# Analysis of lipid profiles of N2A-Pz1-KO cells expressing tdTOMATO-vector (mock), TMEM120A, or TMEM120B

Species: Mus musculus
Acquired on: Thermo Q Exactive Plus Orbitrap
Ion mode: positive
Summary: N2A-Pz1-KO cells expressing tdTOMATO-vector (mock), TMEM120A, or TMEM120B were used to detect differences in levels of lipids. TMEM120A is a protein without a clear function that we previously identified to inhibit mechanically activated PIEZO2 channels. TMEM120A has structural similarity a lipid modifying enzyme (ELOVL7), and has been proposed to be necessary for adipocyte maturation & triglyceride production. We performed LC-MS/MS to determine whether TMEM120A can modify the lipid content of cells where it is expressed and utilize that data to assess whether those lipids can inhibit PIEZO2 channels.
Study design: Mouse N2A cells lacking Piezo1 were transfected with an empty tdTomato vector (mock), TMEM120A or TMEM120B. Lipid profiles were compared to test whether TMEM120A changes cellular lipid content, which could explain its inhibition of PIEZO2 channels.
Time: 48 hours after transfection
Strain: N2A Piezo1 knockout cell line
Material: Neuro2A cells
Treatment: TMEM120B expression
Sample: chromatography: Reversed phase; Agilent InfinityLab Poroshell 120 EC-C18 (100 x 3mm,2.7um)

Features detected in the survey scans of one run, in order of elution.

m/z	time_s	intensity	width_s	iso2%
579.5340	1069	1.3e5	11	-
985.8975	1069	1.3e5	18	-
893.8708	1070	7.0e5	13	-
564.5424	1070	2.1e5	15	-
947.8819	1070	1.4e5	15	-
577.5182	1070	9.2e4	14	-
619.6017	1070	9.3e4	11	-
974.9458	1071	3.7e5	14	-
940.8676	1071	2.8e5	16	-
563.5391	1071	4.8e5	13	-
950.9366	1071	2.7e5	10	-
946.8780	1071	2.1e5	15	-
919.8869	1072	3.3e5	13	-
962.9371	1072	1.2e5	12	-
605.5494	1072	1.0e5	12	-
874.8283	1073	1.6e5	10	-
595.9408	1074	9.4e4	269	-
918.8813	1074	4.9e5	16	-
960.9300	1074	4.3e5	13	-
976.9520	1075	1.1e5	12	-
873.8249	1075	2.1e5	13	-
966.8833	1076	1.3e5	12	-
853.8400	1079	2.5e5	13	-
992.9566	1079	9.5e4	11	-
967.8867	1080	8.6e4	12	-
670.6489	1080	7.6e5	10	13
921.8231	1080	2.1e5	16	-
913.8180	1080	2.0e5	12	26
978.9406	1080	1.0e5	11	-
854.8434	1080	8.6e4	10	-
852.8367	1081	4.2e5	13	-
910.8692	1081	4.0e5	11	-
1004.9563	1081	1.6e5	11	-
1018.9722	1081	1.4e5	11	34
698.6804	1081	1.3e5	12	-
675.6040	1081	7.9e5	12	-
879.8556	1081	4.8e5	12	-
939.8335	1082	4.2e5	12	23
701.6194	1083	3.1e5	12	17
677.6106	1083	1.0e5	13	-
878.8522	1083	7.6e5	12	-
883.8075	1083	1.3e5	11	-
989.9275	1083	1.3e5	12	-
1044.9878	1083	8.0e4	13	-
905.8712	1084	2.9e5	15	-
724.6957	1085	1.1e5	11	-
884.8094	1085	9.4e4	13	-
1030.9719	1085	9.3e4	12	33
965.8491	1085	3.2e5	12	-
996.9149	1086	9.3e4	22	-
986.9095	1087	7.9e5	13	30
904.8678	1087	4.5e5	13	-
943.8868	1087	1.7e5	18	-
992.8685	1087	8.9e4	11	-
967.8560	1087	8.9e4	11	-
991.8649	1088	1.1e5	12	-
886.8364	1089	8.0e4	10	-
930.8834	1089	8.9e4	15	-
942.8835	1092	2.5e5	18	-
912.8520	1092	1.4e5	11	-
849.8261	1094	4.4e5	11	-
896.8880	1094	1.3e5	11	-
950.9460	1095	4.8e5	11	25
537.5235	1095	4.2e5	12	-
850.8296	1095	2.9e5	10	-
922.8783	1095	1.4e5	20	-
565.5547	1096	5.5e5	14	10
936.9302	1096	5.4e5	11	26
593.5860	1096	5.8e5	12	11
538.5269	1097	1.6e5	12	-
509.4922	1097	8.8e4	11	-
1012.9252	1097	8.7e4	19	-
948.8938	1097	2.0e5	13	-
976.9615	1098	4.9e5	11	26
875.8414	1098	3.8e5	11	-
563.5390	1098	2.3e5	13	-
962.9457	1098	5.8e5	12	24
921.9017	1099	4.3e5	13	-
975.9127	1099	9.6e4	14	-
619.6014	1099	2.1e5	13	-
1002.9771	1100	1.8e5	14	30
901.8565	1100	1.3e5	12	-
968.8992	1100	8.1e4	19	-
974.9097	1101	1.3e5	16	-
923.8386	1101	7.4e5	14	-
946.9137	1101	3.2e5	16	-
591.5703	1101	2.8e5	14	-
988.9614	1102	2.3e5	12	26
924.8419	1103	4.8e5	15	8
914.8681	1105	8.4e4	10	-
944.8991	1107	7.2e5	15	-
949.8546	1108	1.3e5	17	27
941.8495	1109	2.4e5	11	24
880.8684	1111	2.6e5	12	21
939.9041	1111	8.2e4	11	-
906.8838	1113	4.2e5	13	-
967.8649	1113	4.0e5	13	24
1032.9881	1113	1.1e5	13	30
1047.0038	1113	8.5e4	11	32
993.8806	1115	2.7e5	13	-
